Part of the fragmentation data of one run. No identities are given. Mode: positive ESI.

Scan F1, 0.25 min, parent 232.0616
	144.9879: 999
	128.1038: 470
	100.0713: 314
	70.0626: 171
	110.0671: 111
	101.0745: 69
	145.9925: 67
	86.0929: 64
	162.0990: 54
	126.0844: 54
	185.0590: 51
	116.0648: 43
	173.0992: 41
	149.0825: 34

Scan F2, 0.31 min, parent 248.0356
	210.0803: 999
	204.0007: 515
	110.0698: 290
	84.0805: 175
	123.0111: 160
	82.0639: 120
	112.8957: 120
	129.0286: 107
	183.1213: 107
	70.0631: 96
	72.0849: 96
	161.9612: 94
	146.0295: 77
	166.0552: 77
	136.0054: 71
	156.0563: 70
	100.0750: 63
	143.0316: 60
	192.0672: 50
	175.1053: 45

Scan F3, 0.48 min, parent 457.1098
	248.0365: 999
	232.0622: 152
	136.0620: 121
	251.1511: 101
	210.0801: 87
	270.0186: 69
	156.0860: 55
	244.0855: 55
	115.0852: 55
	184.0665: 44
	275.1368: 43
	70.0626: 39
	201.0920: 37
	140.0633: 35
	298.0900: 34

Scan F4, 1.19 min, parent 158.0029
	79.0206: 999
	63.9978: 186
	98.9755: 138
	61.0138: 80
	117.0545: 61

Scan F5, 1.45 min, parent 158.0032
	79.0211: 999
	61.0090: 107
	99.4889: 85
	117.0546: 47

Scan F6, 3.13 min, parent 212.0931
	197.0709: 999
	168.0686: 424
	183.0922: 335
	169.0713: 78
	141.0092: 56
	130.0661: 37

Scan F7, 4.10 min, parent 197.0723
	169.0759: 999
	197.0704: 932
	142.9538: 129
	112.9939: 63
	102.0311: 46

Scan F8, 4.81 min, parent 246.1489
	246.1501: 999
	159.0689: 581
	172.0743: 224
	144.0435: 196
	186.0912: 153
	162.0560: 150
	175.0629: 125
	120.0436: 56
	92.9040: 50

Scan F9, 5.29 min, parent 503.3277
	244.1691: 999
	260.1638: 912
	245.1727: 259

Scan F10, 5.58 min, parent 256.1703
	256.1711: 999
	159.0690: 888
	184.0763: 537
	172.0759: 334
	198.0919: 220
	210.0784: 168
	146.0607: 124
	170.0579: 85
	100.0766: 63

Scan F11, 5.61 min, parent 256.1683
	256.1686: 999
	159.0677: 992
	172.0750: 635
	184.0752: 558
	186.0894: 167
	210.0822: 102
	131.0727: 56
	132.0575: 33

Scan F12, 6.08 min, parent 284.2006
	284.2004: 999
	159.0682: 832
	198.0919: 561
	184.0755: 356
	172.0750: 328
	186.0911: 195
	226.1238: 132
	132.0435: 97
	175.0607: 96
	158.0599: 90
	144.0453: 73
	146.0607: 73
	212.1101: 59
	69.0687: 52
	162.0556: 47
	118.0716: 42
	254.1526: 32
	188.1079: 26

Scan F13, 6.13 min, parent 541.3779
	270.1842: 999
	272.2003: 869
	271.1879: 253
	273.2037: 140

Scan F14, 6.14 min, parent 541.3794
	272.2004: 999
	270.1847: 989
	271.1888: 210
	273.2037: 177

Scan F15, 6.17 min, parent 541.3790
	270.1844: 999
	272.2003: 958
	271.1887: 230
	273.2032: 175

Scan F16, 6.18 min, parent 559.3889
	288.1954: 999
	272.1999: 892
	270.1842: 766
	292.1669: 344
	289.1985: 247
	294.1824: 88

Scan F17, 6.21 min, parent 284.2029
	284.2016: 999
	159.0687: 587
	172.0746: 533
	174.0546: 463
	184.0759: 337
	188.0722: 304
	198.0907: 249
	212.1062: 209
	202.0824: 180
	186.0542: 163
	146.0605: 127
	107.0917: 123
	240.1392: 104
	130.0660: 76

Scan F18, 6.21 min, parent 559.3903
	288.1958: 999
	272.2004: 864
	270.1857: 860
	292.1661: 397
	289.1995: 206
	294.1828: 156
	135.0034: 60
	128.9550: 40
	264.8997: 38

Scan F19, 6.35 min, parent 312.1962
	184.0753: 999
	312.1961: 441
	196.0765: 301
	158.0602: 285
	198.0916: 270
	172.0752: 173
	175.0623: 152
	144.0430: 151
	238.1265: 87
	222.0939: 79
	146.0591: 73
	270.1836: 58
	212.1049: 38
	121.0618: 37

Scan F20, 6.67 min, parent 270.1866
	270.1866: 999
	185.0850: 362
	159.0686: 324
	158.0136: 41

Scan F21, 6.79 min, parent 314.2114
	314.2113: 999
	198.0915: 189
	184.0763: 116
	159.0675: 95
	199.0959: 87
	175.0623: 68
	132.0432: 60
	172.0750: 57
	144.0450: 57
	146.0610: 55
	212.1076: 45
	202.0865: 42
	162.0528: 36
	240.1379: 36
	81.0707: 27
	254.1543: 25
	226.1252: 23
	183.0662: 19
	312.1981: 14
	63.0221: 13
	228.1408: 10
	106.0634: 9

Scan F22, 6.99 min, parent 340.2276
	340.2260: 999
	159.0681: 375
	198.0931: 225
	184.0759: 179
	196.0758: 178
	172.0760: 146
	176.0714: 118
	160.0741: 79
	239.1320: 75
	309.2062: 61
	187.0577: 59
	135.0009: 48
	214.0874: 40
	319.0852: 38
	105.0330: 35
	215.0926: 33
	223.0970: 33
	299.1647: 32

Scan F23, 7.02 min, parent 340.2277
	340.2278: 999
	198.0925: 362
	159.0686: 339
	184.0754: 293
	200.0726: 151
	252.1390: 129
	186.0549: 116
	294.1839: 95
	174.0540: 94
	224.1061: 92
	162.0551: 90
	312.1949: 86
	183.0709: 73
	135.0044: 50
	230.0563: 49
	177.0683: 43

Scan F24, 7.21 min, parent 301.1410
	159.0724: 999
	172.0749: 642
	229.1475: 192
	255.1221: 188
	176.0643: 185

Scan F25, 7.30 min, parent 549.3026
	379.1700: 999
	549.2971: 110
	233.1126: 105
	104.9916: 99
	215.1024: 64
	149.0171: 63

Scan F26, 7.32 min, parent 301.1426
	159.0692: 999
	240.2357: 394
	172.0758: 377
	194.1168: 331

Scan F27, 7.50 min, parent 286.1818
	286.1804: 999
	186.0544: 813
	175.0626: 801
	188.0714: 327
	146.0596: 159
	202.0856: 114
	284.3280: 94
	159.0703: 64
	77.0448: 60
	224.1182: 53

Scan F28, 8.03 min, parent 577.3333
	379.1726: 999
	407.2019: 624
	233.1142: 129
	575.4084: 119
	261.1424: 92
	210.0753: 74
	184.1051: 54
	96.0795: 53

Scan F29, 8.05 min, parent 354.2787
	354.2787: 999
	172.0756: 122
	159.0688: 63
	186.0913: 27
	228.1398: 14
	352.2617: 11
	284.2028: 8
	200.1021: 7
	214.1244: 6

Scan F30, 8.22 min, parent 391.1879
	391.1893: 999
	150.9802: 189
	222.9998: 124
	85.0665: 64
	325.1779: 44

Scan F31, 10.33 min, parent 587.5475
	587.5455: 999
	200.9552: 41
	158.9604: 36
	585.4238: 31
	135.0016: 25
	325.1677: 24
	531.4248: 22
	585.4946: 19
	163.1176: 16
	387.2398: 15
	119.0862: 13
	269.1286: 13
	349.1952: 13
	432.9153: 13
	551.2736: 13
	247.2476: 12
	313.1729: 12

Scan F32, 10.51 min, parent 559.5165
	559.5154: 999
	557.4382: 53
	493.3474: 29
	200.9538: 28
	311.2950: 17
	519.2568: 15
	353.1382: 14
	327.2556: 12
	127.1111: 11
	226.9488: 11
	181.0846: 11
	270.9814: 10
	296.8994: 9
	267.2706: 9
	158.9641: 8
	343.1385: 8
	461.3316: 8
	287.1111: 7
	188.0822: 7
	423.3495: 7

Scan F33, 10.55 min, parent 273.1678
	273.1668: 999
	159.0681: 94
	215.1222: 63
	212.2383: 58
	125.1044: 56
	104.0462: 51

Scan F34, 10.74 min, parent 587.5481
	587.5491: 999
	521.3815: 109
	123.0403: 43
	355.2827: 35
	554.3690: 26
	200.9512: 25
	179.0724: 18
	226.9512: 18
	585.4390: 18
	90.9756: 16
	585.5892: 14
	139.0723: 13
	283.2650: 12
	270.9802: 12
	63.0198: 12
	158.9622: 12
	407.2236: 11
	551.3352: 11
	318.0294: 11
	323.0380: 11
	253.1075: 10

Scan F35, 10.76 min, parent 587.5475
	587.5469: 999
	521.3792: 162
	135.0016: 38
	377.2676: 36
	200.9548: 24
	585.4786: 21
	519.2623: 20
	327.2531: 16
	355.2877: 15
	296.2358: 13
	123.0415: 12
	585.8785: 12
	271.1163: 12
	565.8662: 12
	540.8300: 10
	554.8898: 10
	500.4534: 10
	95.0466: 10

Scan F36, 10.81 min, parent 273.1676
	273.1657: 999
	231.1445: 101
	230.1398: 83
	150.0665: 78
	172.0728: 67
	124.9038: 62
	89.0790: 60
	200.1431: 50

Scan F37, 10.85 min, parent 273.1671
	273.1665: 999
	230.1417: 197
	106.0856: 115
	144.0990: 89
	160.0875: 80
	124.0906: 55
	152.0718: 49
	149.0736: 44

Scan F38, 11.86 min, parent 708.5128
	607.3889: 999
	663.4505: 912
	551.3269: 821
	495.2653: 616
	608.3917: 421
	439.2026: 111
	708.5096: 55
	440.2090: 34

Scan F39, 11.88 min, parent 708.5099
	663.4473: 999
	551.3230: 778
	607.3848: 769
	495.2608: 695
	664.4498: 409
	608.3871: 321
	665.4531: 122
	439.1980: 114
	609.3945: 87

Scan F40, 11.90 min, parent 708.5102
	607.3850: 999
	551.3234: 896
	663.4473: 822
	495.2616: 643
	608.3891: 379
	664.4509: 351
	496.2652: 218
	439.1996: 151
	609.3925: 71

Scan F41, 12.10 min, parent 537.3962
	537.3934: 999
	200.9525: 407
	336.9292: 51
	535.3120: 45
	256.2644: 39
	497.2811: 37
	181.0840: 30
	158.9604: 29
	378.9173: 29
	520.3327: 27
	132.9927: 23
	173.1317: 21
	401.2285: 20
	467.2961: 19

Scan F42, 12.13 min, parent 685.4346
	685.4304: 999
	683.4291: 24
	226.9509: 23
	158.9633: 22
	174.9528: 13
	462.8839: 10
	255.9913: 9
	563.3608: 9
	286.9547: 9
	434.9274: 9
	590.3523: 8
	267.1196: 8
	415.1980: 8
	612.9176: 8
	660.9031: 8
	275.0901: 7
	359.8709: 7

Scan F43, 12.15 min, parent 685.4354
	685.4312: 999
	135.0026: 32
	226.9529: 23
	683.8680: 15
	683.5386: 13
	158.9625: 12
	682.0026: 12
	301.2144: 10
	559.3450: 10
	654.8359: 10
	431.3735: 9
	647.0762: 9
	174.0125: 9
	277.0001: 9
	321.1290: 9
	329.1537: 9
	618.1844: 8

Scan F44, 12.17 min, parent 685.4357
	685.4282: 999
	226.9493: 61
	158.9633: 29
	90.9752: 15
	683.4313: 15
	200.9503: 14
	216.9220: 12
	650.4092: 12
	133.0856: 12
	617.4999: 11
	237.1056: 11
	486.9095: 11
	420.8856: 10
	519.3109: 10
	670.7384: 9
	348.0103: 8
	280.9525: 8
	289.2461: 8

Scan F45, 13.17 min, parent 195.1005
	142.9536: 999
	114.9478: 286
	72.9366: 269
	135.0433: 159
	155.9737: 144
	111.9861: 64

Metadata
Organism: Pseudomonas aeruginosa
Instrument: impact HD
Strain: PAO1
Time: 48 h
Extract: ethyl acetate:methanol 1:1
Medium: dialyzed bovine submaxillary mucin SCFM2 artificial sputum medium
Origin: laboratory strain
Project: Pseudomonas aeruginosa Strains in dBSM SCFM2
